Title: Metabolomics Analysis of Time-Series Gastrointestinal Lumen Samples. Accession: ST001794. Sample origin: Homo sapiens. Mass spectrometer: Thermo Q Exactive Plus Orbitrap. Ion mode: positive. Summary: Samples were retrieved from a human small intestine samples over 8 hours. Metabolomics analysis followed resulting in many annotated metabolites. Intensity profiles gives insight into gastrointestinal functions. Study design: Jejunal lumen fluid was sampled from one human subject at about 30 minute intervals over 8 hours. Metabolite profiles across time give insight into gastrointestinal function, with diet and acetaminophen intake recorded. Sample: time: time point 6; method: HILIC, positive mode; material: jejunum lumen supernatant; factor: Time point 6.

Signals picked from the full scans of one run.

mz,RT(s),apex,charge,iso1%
101.079,19,6.3e5,1,3
100.078,19,1.6e5,-,-
60.045,20,9.2e5,-,-
77.039,20,1.6e6,-,-
214.145,20,5.7e5,-,-
77.039,21,1.6e6,-,-
214.033,22,6.2e5,-,-
214.067,22,1.6e5,-,-
60.045,22,7.7e5,-,-
123.100,22,7.5e5,-,-
77.039,23,1.6e6,1,9
61.040,24,6.1e5,-,-
84.064,25,3.1e5,-,-
78.042,25,1.6e5,-,-
214.067,26,1.8e5,-,-
88.112,26,9.2e5,-,-
198.177,26,2.1e5,-,-
142.004,27,1.9e5,-,-
214.145,27,5.4e5,-,-
77.039,28,1.6e6,1,8
61.040,28,6.3e5,-,-
214.035,29,4.8e5,-,-
123.100,29,8.9e5,-,-
310.311,29,1.6e5,-,-
77.039,30,1.8e6,1,6
214.031,30,6.1e5,-,-
214.151,30,3.3e5,-,-
60.045,30,7.8e5,-,-
74.097,30,2.2e6,-,-
88.112,31,8.1e5,-,-
60.045,31,8.2e5,-,-
123.100,31,7.5e5,1,4
214.147,31,6.1e5,1,12
114.092,31,4.7e5,-,-
88.112,33,8.4e5,-,-
101.079,33,6.4e5,-,-
142.004,33,2.0e5,-,-
197.168,33,1.7e5,-,-
101.079,34,6.2e5,-,-
101.079,35,5.7e5,-,-
139.123,35,1.8e5,-,-
214.112,35,1.6e5,-,-
88.112,35,9.5e5,-,-
214.035,35,5.3e5,-,-
77.039,36,1.3e6,-,-
123.100,36,8.0e5,-,-
101.079,36,6.0e5,-,-
60.045,37,9.5e5,-,-
77.039,37,1.5e6,-,-
198.181,38,1.7e5,-,-
214.067,38,1.7e5,-,-
72.081,39,2.2e5,-,-
88.112,39,8.9e5,-,-
214.148,40,6.2e5,-,-
108.081,40,1.7e5,-,-
100.078,40,1.9e5,-,-
95.049,41,4.0e5,-,-
60.045,41,8.7e5,1,7
77.039,42,1.5e6,-,-
142.004,42,1.9e5,-,-
214.113,42,1.6e5,-,-
214.102,43,1.1e6,-,-
101.079,43,6.2e5,-,-
102.128,44,1.4e6,-,-
88.112,44,9.0e5,-,-
214.144,44,3.8e5,-,-
80.050,44,2.6e5,-,-
214.034,44,6.2e5,-,-
107.070,44,1.8e5,-,-
61.040,45,6.0e5,-,-
77.039,45,1.5e6,-,-
92.037,46,4.0e5,-,-
60.045,47,8.4e5,-,-
88.112,47,8.4e5,-,-
124.087,47,3.8e5,-,-
214.150,48,4.4e5,-,-
77.039,48,1.6e6,-,-
214.147,49,6.3e5,-,-
214.071,49,2.9e5,-,-
77.039,49,1.6e6,1,7
61.040,50,5.6e5,-,-
100.078,51,1.6e5,-,-
77.039,51,1.5e6,1,7
214.035,52,5.4e5,-,-
508.320,52,2.1e5,-,-
491.293,52,7.4e5,1,30
536.351,52,2.6e5,1,45
80.050,52,2.4e5,-,-
142.004,52,1.9e5,-,-
513.275,52,1.6e5,-,-
77.039,53,1.6e6,-,-
74.097,53,2.3e6,-,-
214.030,53,5.1e5,-,-
72.081,53,2.1e5,-,-
60.045,54,9.2e5,1,4
102.128,55,1.4e6,-,-
101.079,55,6.2e5,-,-
214.034,55,5.3e5,-,-
77.039,55,1.4e6,-,-
214.148,56,5.5e5,-,-
